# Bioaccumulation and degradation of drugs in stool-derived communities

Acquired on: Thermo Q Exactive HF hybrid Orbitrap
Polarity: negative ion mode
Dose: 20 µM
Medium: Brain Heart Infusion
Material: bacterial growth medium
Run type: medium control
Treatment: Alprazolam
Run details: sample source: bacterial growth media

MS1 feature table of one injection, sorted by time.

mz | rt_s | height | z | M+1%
257.114 | 78 | 5.5e5 | 1 | 18
379.041 | 78 | 5.4e5 | - | -
345.121 | 78 | 4.8e5 | - | -
224.988 | 78 | 3.1e5 | - | -
307.030 | 78 | 2.8e5 | - | -
198.038 | 78 | 1.9e5 | - | -
405.178 | 78 | 1.7e5 | - | -
261.109 | 78 | 1.7e5 | - | -
174.057 | 78 | 1.5e5 | - | -
287.004 | 79 | 7.0e5 | 1 | 16
321.071 | 79 | 1.6e5 | - | -
450.189 | 79 | 1.4e5 | - | -
215.067 | 79 | 1.4e5 | - | -
309.028 | 79 | 2.8e5 | - | -
430.174 | 79 | 1.7e5 | - | -
270.073 | 79 | 1.4e5 | - | -
275.981 | 79 | 1.4e5 | - | -
177.040 | 79 | 5.6e5 | - | -
224.763 | 79 | 1.4e5 | - | -
346.124 | 79 | 1.4e5 | - | -
144.923 | 80 | 7.4e5 | - | -
380.146 | 80 | 3.2e5 | 1 | 29
140.985 | 80 | 1.9e5 | - | -
335.110 | 80 | 1.6e5 | - | -
239.140 | 80 | 1.5e5 | - | -
341.135 | 80 | 1.4e5 | - | -
163.006 | 80 | 1.3e5 | - | -
329.014 | 80 | 4.7e5 | - | -
197.093 | 80 | 3.1e5 | - | -
454.181 | 80 | 1.5e5 | - | -
138.019 | 80 | 1.4e5 | - | -
341.016 | 80 | 1.4e5 | - | -
257.024 | 80 | 1.3e5 | - | -
314.172 | 81 | 6.0e5 | 1 | 18
294.689 | 81 | 4.3e5 | - | -
199.108 | 81 | 3.9e5 | - | -
250.739 | 81 | 3.8e5 | - | -
297.028 | 81 | 2.5e5 | - | -
252.737 | 81 | 2.4e5 | - | -
248.741 | 81 | 1.9e5 | - | -
222.765 | 81 | 1.8e5 | - | -
452.087 | 81 | 1.8e5 | - | -
180.827 | 81 | 1.3e5 | - | -
296.687 | 81 | 5.0e5 | - | -
375.605 | 81 | 2.9e5 | - | -
373.607 | 81 | 2.6e5 | - | -
259.094 | 81 | 1.6e5 | - | -
204.051 | 82 | 5.1e5 | - | -
250.057 | 82 | 4.4e5 | - | -
206.789 | 82 | 2.2e5 | - | -
214.974 | 82 | 1.3e5 | - | -
474.246 | 82 | 1.3e5 | - | -
396.096 | 82 | 4.7e5 | 1 | 17
394.098 | 82 | 4.6e5 | - | -
423.116 | 82 | 2.9e5 | - | -
295.030 | 82 | 2.9e5 | - | -
292.691 | 82 | 2.4e5 | - | -
331.655 | 82 | 2.3e5 | - | -
251.023 | 82 | 2.2e5 | - | -
285.708 | 82 | 2.2e5 | - | -
287.706 | 82 | 2.1e5 | - | -
289.012 | 82 | 2.1e5 | - | -
377.603 | 82 | 1.9e5 | - | -
287.994 | 82 | 1.8e5 | - | -
182.824 | 82 | 1.8e5 | - | -
329.658 | 82 | 1.8e5 | - | -
298.684 | 82 | 1.8e5 | - | -
283.996 | 82 | 1.5e5 | - | -
345.719 | 82 | 1.4e5 | - | -
241.758 | 82 | 1.3e5 | - | -
171.041 | 82 | 7.0e5 | - | -
296.097 | 82 | 4.2e5 | - | -
505.168 | 82 | 1.7e5 | - | -
228.972 | 82 | 1.6e5 | - | -
116.920 | 82 | 1.6e5 | - | -
108.045 | 82 | 1.3e5 | - | -
239.004 | 83 | 7.1e5 | - | -
283.978 | 83 | 6.7e5 | - | -
241.002 | 83 | 6.6e5 | - | -
285.976 | 83 | 6.4e5 | - | -
331.012 | 83 | 3.7e5 | - | -
489.199 | 83 | 2.3e5 | - | -
71.013 | 83 | 1.9e5 | - | -
343.013 | 83 | 1.6e5 | - | -
281.999 | 83 | 1.6e5 | - | -
212.977 | 83 | 1.6e5 | - | -
387.189 | 83 | 3.7e5 | - | -
305.014 | 83 | 3.1e5 | - | -
307.012 | 83 | 3.0e5 | - | -
356.147 | 83 | 1.9e5 | - | -
196.061 | 83 | 1.8e5 | - | -
268.019 | 83 | 1.6e5 | - | -
507.165 | 83 | 1.5e5 | - | -
339.002 | 84 | 1.6e5 | - | -
219.077 | 84 | 7.2e5 | - | -
453.200 | 84 | 6.3e5 | 1 | 24
385.173 | 84 | 3.6e5 | - | -
227.164 | 84 | 2.2e5 | - | -
226.085 | 84 | 1.8e5 | - | -
165.066 | 84 | 1.7e5 | - | -
421.173 | 84 | 1.6e5 | - | -
337.004 | 84 | 1.4e5 | - | -
243.099 | 84 | 1.1e6 | 1 | 10
475.184 | 84 | 5.7e5 | 1 | 28
477.199 | 84 | 3.7e5 | 1 | 35
202.018 | 84 | 3.0e5 | - | -
181.098 | 84 | 3.0e5 | - | -
316.151 | 84 | 2.8e5 | - | -
273.071 | 84 | 2.3e5 | - | -
101.933 | 84 | 1.8e5 | - | -
227.169 | 84 | 1.5e5 | - | -
395.146 | 84 | 1.5e5 | - | -
271.094 | 84 | 1.4e5 | - | -
451.184 | 85 | 1.1e6 | 1 | 25
114.019 | 85 | 4.6e5 | - | -
487.184 | 85 | 3.5e5 | 1 | 21
430.147 | 85 | 2.6e5 | - | -
359.146 | 85 | 2.4e5 | - | -
432.163 | 85 | 2.4e5 | - | -
325.013 | 85 | 2.3e5 | - | -
290.125 | 85 | 2.2e5 | - | -
293.076 | 85 | 2.1e5 | - | -
511.183 | 85 | 2.0e5 | - | -
321.046 | 85 | 1.3e5 | - | -
382.162 | 85 | 6.2e5 | 1 | 21
293.136 | 85 | 4.3e5 | - | -
406.162 | 85 | 3.5e5 | 1 | 25
338.110 | 85 | 2.7e5 | - | -
436.184 | 85 | 2.5e5 | - | -
384.178 | 85 | 2.2e5 | - | -
240.028 | 85 | 2.1e5 | - | -
361.126 | 85 | 1.7e5 | - | -
290.015 | 85 | 1.4e5 | - | -
306.120 | 85 | 1.4e5 | - | -
61.987 | 86 | 6.6e5 | - | -
267.109 | 86 | 3.8e5 | - | -
167.001 | 86 | 3.6e5 | - | -
215.973 | 86 | 2.3e5 | - | -
301.012 | 86 | 1.4e5 | - | -
100.933 | 86 | 1.2e6 | - | -
313.141 | 86 | 3.8e5 | - | -
262.039 | 86 | 3.2e5 | - | -
285.065 | 86 | 2.7e5 | - | -
383.146 | 86 | 2.2e5 | - | -
426.245 | 86 | 2.1e5 | - | -
248.078 | 86 | 1.4e5 | - | -
224.055 | 86 | 1.3e5 | - | -
115.920 | 87 | 1.2e6 | - | -
182.057 | 87 | 2.2e5 | - | -
337.104 | 87 | 1.4e5 | - | -
270.099 | 87 | 3.8e5 | - | -
201.038 | 87 | 1.3e5 | - | -
201.088 | 87 | 5.2e5 | - | -
367.162 | 87 | 2.5e5 | - | -
256.838 | 87 | 2.3e5 | - | -
199.061 | 87 | 2.2e5 | - | -
96.008 | 87 | 2.0e5 | - | -
157.061 | 87 | 1.6e5 | - | -
198.077 | 87 | 1.5e5 | - | -
325.185 | 87 | 1.3e5 | - | -
391.136 | 88 | 1.7e5 | - | -
336.130 | 88 | 1.5e5 | - | -
314.115 | 88 | 1.1e6 | 1 | 25
133.078 | 88 | 9.8e5 | - | -
411.225 | 88 | 6.3e5 | 1 | 21
332.021 | 88 | 2.9e5 | - | -
388.188 | 88 | 2.7e5 | - | -
257.078 | 88 | 2.4e5 | - | -
232.975 | 88 | 2.0e5 | - | -
408.145 | 88 | 1.9e5 | - | -
333.018 | 88 | 1.6e5 | - | -
344.146 | 88 | 1.3e5 | - | -
246.065 | 89 | 2.5e5 | - | -
303.083 | 89 | 2.4e5 | - | -
96.959 | 89 | 1.7e5 | - | -
156.031 | 89 | 1.7e5 | - | -
274.130 | 89 | 1.6e5 | - | -
339.123 | 89 | 1.4e5 | - | -
216.088 | 89 | 1.4e6 | 1 | 13
260.114 | 89 | 1.8e5 | - | -
255.099 | 89 | 1.4e5 | - | -
159.046 | 89 | 5.4e5 | - | -
298.105 | 89 | 2.1e5 | - | -
126.066 | 89 | 2.0e5 | - | -
211.091 | 90 | 6.6e5 | 1 | 22
61.987 | 90 | 4.5e5 | - | -
245.045 | 90 | 1.7e5 | - | -
410.160 | 90 | 1.4e5 | - | -
158.050 | 90 | 1.3e5 | - | -
125.046 | 90 | 9.7e5 | - | -
182.996 | 90 | 5.9e5 | - | -
203.082 | 90 | 2.0e5 | - | -
369.130 | 90 | 1.9e5 | - | -
181.061 | 90 | 1.6e5 | - | -
193.036 | 90 | 1.4e5 | - | -
250.030 | 90 | 1.3e5 | - | -
296.042 | 90 | 1.3e5 | - | -
398.193 | 90 | 1.3e5 | - | -
68.995 | 91 | 1.2e6 | - | -
119.034 | 91 | 1.1e6 | - | -
